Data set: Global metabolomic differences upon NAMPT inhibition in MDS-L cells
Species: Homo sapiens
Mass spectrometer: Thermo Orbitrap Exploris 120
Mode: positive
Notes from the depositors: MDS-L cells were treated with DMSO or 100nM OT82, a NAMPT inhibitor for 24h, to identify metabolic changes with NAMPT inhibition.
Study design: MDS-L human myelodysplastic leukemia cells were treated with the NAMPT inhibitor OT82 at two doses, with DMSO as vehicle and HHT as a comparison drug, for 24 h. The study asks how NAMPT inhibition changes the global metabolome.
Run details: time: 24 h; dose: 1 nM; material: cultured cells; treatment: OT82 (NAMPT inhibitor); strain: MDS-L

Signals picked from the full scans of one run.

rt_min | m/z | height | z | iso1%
0.94 | 526.954 | 3.0e4 | - | -
0.95 | 68.993 | 2.8e5 | - | -
0.95 | 191.935 | 8.3e4 | - | -
0.95 | 140.996 | 7.6e4 | - | -
0.95 | 238.952 | 6.9e4 | - | -
0.95 | 209.015 | 3.2e4 | - | -
0.96 | 261.995 | 3.1e4 | - | -
0.96 | 142.966 | 1.0e5 | - | -
0.96 | 120.526 | 5.4e4 | - | -
0.96 | 209.945 | 4.0e4 | - | -
0.97 | 126.972 | 1.8e5 | - | -
0.97 | 173.978 | 4.7e4 | - | -
0.97 | 113.029 | 4.3e4 | - | -
0.97 | 168.013 | 7.6e4 | - | -
0.97 | 99.034 | 3.6e4 | - | -
0.98 | 322.077 | 1.0e5 | - | -
0.98 | 129.055 | 5.3e4 | - | -
0.98 | 75.100 | 3.0e4 | - | -
0.98 | 90.055 | 9.2e4 | - | -
0.98 | 126.987 | 2.1e5 | - | -
0.98 | 91.028 | 8.9e4 | - | -
0.99 | 133.105 | 3.8e5 | - | -
0.99 | 345.894 | 4.4e4 | - | -
0.99 | 162.967 | 3.9e4 | - | -
0.99 | 112.520 | 5.8e4 | - | -
0.99 | 255.232 | 5.7e4 | - | -
0.99 | 327.080 | 4.7e4 | - | -
0.99 | 109.524 | 3.3e4 | - | -
1.01 | 305.098 | 1.1e5 | - | -
1.01 | 128.951 | 4.8e4 | - | -
1.01 | 117.982 | 1.2e5 | - | -
1.01 | 98.016 | 5.8e4 | - | -
1.03 | 156.991 | 1.1e5 | - | -
1.03 | 173.078 | 1.1e5 | - | -
1.03 | 115.964 | 1.7e5 | - | -
1.03 | 68.993 | 3.3e5 | - | -
1.03 | 86.506 | 3.1e4 | - | -
1.04 | 194.118 | 1.0e5 | - | -
1.04 | 261.491 | 7.0e4 | - | -
1.04 | 269.138 | 8.2e4 | - | -
1.04 | 282.910 | 5.3e4 | - | -
1.04 | 100.112 | 4.6e4 | - | -
1.04 | 269.211 | 4.0e4 | - | -
1.04 | 157.085 | 2.9e4 | - | -
1.05 | 90.507 | 5.0e5 | - | -
1.05 | 361.222 | 1.8e5 | - | -
1.05 | 179.064 | 3.6e4 | - | -
1.06 | 355.855 | 5.5e4 | - | -
1.06 | 175.942 | 3.0e5 | - | -
1.06 | 257.902 | 1.7e5 | - | -
1.06 | 238.928 | 1.6e5 | - | -
1.06 | 119.029 | 7.9e4 | - | -
1.06 | 174.944 | 4.9e4 | - | -
1.06 | 169.977 | 3.6e4 | - | -
1.06 | 187.096 | 3.1e4 | - | -
1.07 | 210.933 | 1.1e5 | - | -
1.07 | 101.012 | 6.6e4 | - | -
1.07 | 203.008 | 5.6e4 | - | -
1.07 | 115.964 | 1.7e5 | - | -
1.07 | 218.139 | 5.4e4 | - | -
1.07 | 143.070 | 3.7e4 | - | -
1.07 | 213.076 | 5.1e4 | - | -
1.08 | 181.026 | 9.0e4 | - | -
1.08 | 162.058 | 6.0e4 | - | -
1.08 | 153.998 | 5.4e4 | - | -
1.08 | 89.011 | 5.2e4 | - | -
1.08 | 78.500 | 3.3e4 | - | -
1.08 | 156.966 | 1.1e5 | - | -
1.08 | 112.520 | 6.9e4 | - | -
1.08 | 176.952 | 3.9e4 | - | -
1.08 | 87.506 | 3.7e4 | - | -
1.09 | 98.016 | 7.1e4 | - | -
1.09 | 271.227 | 4.9e4 | - | -
1.09 | 113.029 | 4.5e4 | - | -
1.09 | 201.466 | 3.1e4 | - | -
1.10 | 330.163 | 7.9e4 | - | -
1.10 | 101.012 | 6.7e4 | - | -
1.10 | 98.060 | 3.6e4 | - | -
1.10 | 125.964 | 3.4e4 | - | -
1.10 | 231.916 | 1.5e5 | - | -
1.10 | 160.076 | 3.9e4 | - | -
1.10 | 97.992 | 3.0e4 | - | -
1.11 | 151.097 | 2.9e4 | - | -
1.12 | 100.014 | 1.8e5 | - | -
1.12 | 297.243 | 3.1e4 | - | -
1.12 | 445.120 | 6.0e4 | - | -
1.12 | 308.858 | 4.0e4 | - | -
1.12 | 232.980 | 3.4e4 | - | -
1.12 | 115.050 | 3.0e4 | - | -
1.12 | 80.050 | 2.9e4 | - | -
1.13 | 256.904 | 4.8e4 | - | -
1.13 | 138.495 | 6.5e4 | - | -
1.13 | 133.975 | 5.3e4 | - | -
1.13 | 87.505 | 3.9e4 | - | -
1.14 | 112.520 | 7.0e4 | - | -
1.14 | 283.263 | 6.5e4 | - | -
1.14 | 109.524 | 3.7e4 | - | -
1.14 | 91.028 | 1.3e5 | - | -
1.14 | 104.542 | 6.9e4 | - | -
1.14 | 101.020 | 3.9e4 | - | -
1.14 | 255.411 | 3.6e4 | - | -
1.15 | 90.507 | 4.6e5 | - | -
1.15 | 115.964 | 2.2e5 | - | -
1.15 | 101.011 | 6.1e4 | - | -
1.15 | 68.993 | 4.6e5 | - | -
1.15 | 167.999 | 1.1e5 | - | -
1.15 | 130.905 | 1.0e5 | - | -
1.15 | 152.995 | 7.7e4 | - | -
1.15 | 120.024 | 6.5e4 | - | -
1.15 | 259.154 | 4.9e4 | - | -
1.15 | 101.010 | 4.2e4 | - | -
1.15 | 177.477 | 3.6e4 | - | -
1.15 | 154.086 | 3.1e4 | - | -
1.16 | 273.097 | 7.8e4 | - | -
1.16 | 98.016 | 6.3e4 | - | -
1.16 | 116.962 | 4.9e4 | - | -
1.16 | 151.075 | 3.1e4 | - | -
1.16 | 187.959 | 3.1e4 | - | -
1.16 | 119.517 | 3.6e4 | - | -
1.16 | 181.996 | 3.1e4 | - | -
1.16 | 343.212 | 3.3e5 | - | -
1.16 | 195.993 | 1.6e5 | - | -
1.16 | 155.994 | 7.1e4 | - | -
1.16 | 109.515 | 5.3e4 | - | -
1.16 | 82.022 | 4.6e4 | - | -
1.16 | 111.530 | 4.0e4 | - | -
1.17 | 73.532 | 1.2e5 | - | -
1.17 | 110.520 | 1.2e5 | - | -
1.17 | 112.967 | 5.5e4 | - | -
1.17 | 113.030 | 4.7e4 | - | -
1.17 | 87.506 | 4.3e4 | - | -
1.17 | 184.485 | 4.0e4 | - | -
1.17 | 154.475 | 3.2e4 | - | -
1.17 | 167.013 | 9.6e4 | - | -
1.17 | 98.016 | 6.7e4 | - | -
1.18 | 224.128 | 3.6e4 | - | -
1.18 | 228.943 | 3.5e4 | - | -
1.18 | 102.553 | 3.5e4 | - | -
1.18 | 138.055 | 3.3e4 | - | -
1.18 | 95.044 | 3.2e4 | - | -
1.18 | 119.029 | 6.4e4 | - | -
1.18 | 362.226 | 4.2e4 | - | -
1.18 | 119.001 | 3.2e4 | - | -
1.19 | 165.983 | 3.7e4 | - | -
1.19 | 83.039 | 3.5e4 | - | -
1.19 | 115.964 | 1.7e5 | - | -
1.19 | 145.035 | 1.1e5 | - | -
1.19 | 275.960 | 4.2e4 | - | -
1.20 | 91.006 | 1.3e5 | - | -
1.20 | 73.065 | 4.4e4 | - | -
1.20 | 78.500 | 3.2e4 | - | -
1.20 | 167.944 | 2.9e4 | - | -
1.21 | 99.013 | 4.7e5 | - | -
1.21 | 99.531 | 2.8e5 | - | -
1.21 | 206.938 | 4.3e4 | - | -
1.21 | 125.536 | 3.8e4 | - | -
1.21 | 91.009 | 3.5e4 | - | -
1.22 | 89.008 | 1.5e5 | - | -
1.22 | 110.542 | 9.8e4 | - | -
1.22 | 172.006 | 8.0e4 | - | -
1.22 | 143.959 | 6.9e4 | - | -
1.22 | 107.518 | 5.9e4 | - | -
1.22 | 112.520 | 4.7e4 | - | -
1.22 | 141.995 | 3.8e4 | - | -
1.22 | 346.834 | 3.3e4 | - | -
1.22 | 197.001 | 3.1e4 | - | -
1.22 | 170.096 | 1.6e5 | - | -
1.22 | 456.168 | 4.8e4 | - | -
1.23 | 156.966 | 1.5e5 | - | -
1.23 | 114.967 | 8.0e4 | - | -
1.23 | 238.431 | 6.0e4 | - | -
1.23 | 100.040 | 4.7e4 | - | -
1.23 | 119.536 | 3.0e4 | - | -
1.24 | 485.812 | 9.0e4 | - | -
1.24 | 78.999 | 6.6e4 | - | -
1.24 | 78.500 | 3.3e4 | - | -
1.24 | 79.997 | 3.3e4 | - | -
1.24 | 85.065 | 3.2e4 | - | -
1.25 | 144.957 | 5.1e4 | - | -
1.25 | 114.017 | 3.0e4 | - | -
1.25 | 177.980 | 3.7e4 | - | -
1.25 | 68.993 | 3.7e5 | - | -
1.26 | 90.007 | 2.3e5 | - | -
1.26 | 101.096 | 1.5e5 | - | -
1.26 | 88.004 | 5.3e4 | - | -
1.26 | 90.507 | 4.6e5 | - | -
1.26 | 98.016 | 6.2e4 | - | -
1.26 | 78.500 | 3.6e4 | - | -
1.26 | 187.958 | 3.2e4 | - | -
1.26 | 319.955 | 3.1e4 | - | -
1.26 | 100.033 | 3.1e4 | - | -
1.27 | 160.970 | 4.4e4 | - | -
1.27 | 138.480 | 3.2e4 | - | -
1.27 | 132.004 | 4.3e4 | - | -
1.28 | 101.012 | 7.9e4 | - | -
1.28 | 188.000 | 5.2e4 | - | -
1.28 | 167.944 | 2.9e4 | - | -
1.28 | 90.507 | 5.0e5 | - | -
1.28 | 70.013 | 3.6e5 | - | -
1.28 | 157.974 | 8.4e4 | - | -
